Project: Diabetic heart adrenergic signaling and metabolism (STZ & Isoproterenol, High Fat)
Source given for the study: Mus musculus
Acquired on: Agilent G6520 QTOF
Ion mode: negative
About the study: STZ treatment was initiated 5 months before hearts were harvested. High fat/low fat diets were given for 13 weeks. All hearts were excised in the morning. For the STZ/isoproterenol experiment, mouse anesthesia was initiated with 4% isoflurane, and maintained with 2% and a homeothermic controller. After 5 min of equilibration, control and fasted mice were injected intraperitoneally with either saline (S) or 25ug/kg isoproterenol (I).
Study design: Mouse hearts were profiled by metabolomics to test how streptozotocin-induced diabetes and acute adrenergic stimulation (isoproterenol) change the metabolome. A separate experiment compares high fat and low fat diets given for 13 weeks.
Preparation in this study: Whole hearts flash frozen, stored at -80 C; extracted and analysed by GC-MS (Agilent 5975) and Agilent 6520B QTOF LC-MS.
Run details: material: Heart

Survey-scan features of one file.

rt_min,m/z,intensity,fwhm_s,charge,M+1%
1.94,539.247,1.3e3,19,-,-
1.94,657.307,1.1e3,15,-,-
1.94,816.578,8.0e2,20,1,70
1.94,629.292,7.7e2,7,-,-
1.94,645.304,7.4e2,21,-,-
1.94,185.084,7.4e2,5,-,-
1.94,773.368,6.9e2,13,-,-
1.94,544.239,6.6e2,5,-,-
1.94,98.953,6.4e2,25,-,-
1.94,870.624,6.2e2,19,-,-
1.94,763.348,6.0e2,19,-,-
1.94,741.358,5.7e2,10,-,-
1.94,279.233,5.6e2,13,-,-
1.96,998.015,1.3e3,16,-,-
1.96,603.964,1.2e3,11,-,-
1.96,497.232,1.1e3,10,-,-
1.96,555.245,1.1e3,11,-,-
1.96,116.914,1.1e3,10,-,-
1.96,503.250,1.1e3,10,-,-
1.96,357.933,1.0e3,18,-,-
1.96,828.992,9.3e2,29,-,-
1.96,226.182,8.9e2,15,-,-
1.96,333.161,8.6e2,6,-,-
1.96,153.092,8.5e2,12,-,-
1.96,695.343,8.2e2,16,-,-
1.96,667.317,7.3e2,13,-,-
1.96,387.182,7.2e2,8,-,-
1.96,283.413,6.5e2,5,-,-
1.96,406.298,6.3e2,9,-,-
1.96,95.051,6.2e2,12,-,-
1.96,299.148,6.0e2,5,-,-
1.96,111.046,5.8e2,9,-,-
1.98,505.252,1.1e3,12,-,-
1.98,442.135,1.1e3,11,-,-
1.98,565.286,1.1e3,17,-,-
1.98,503.239,1.1e3,6,-,-
1.98,453.194,1.0e3,6,-,-
1.98,118.905,1.0e3,14,-,-
1.98,569.265,1.0e3,14,-,-
1.98,513.253,9.0e2,7,-,-
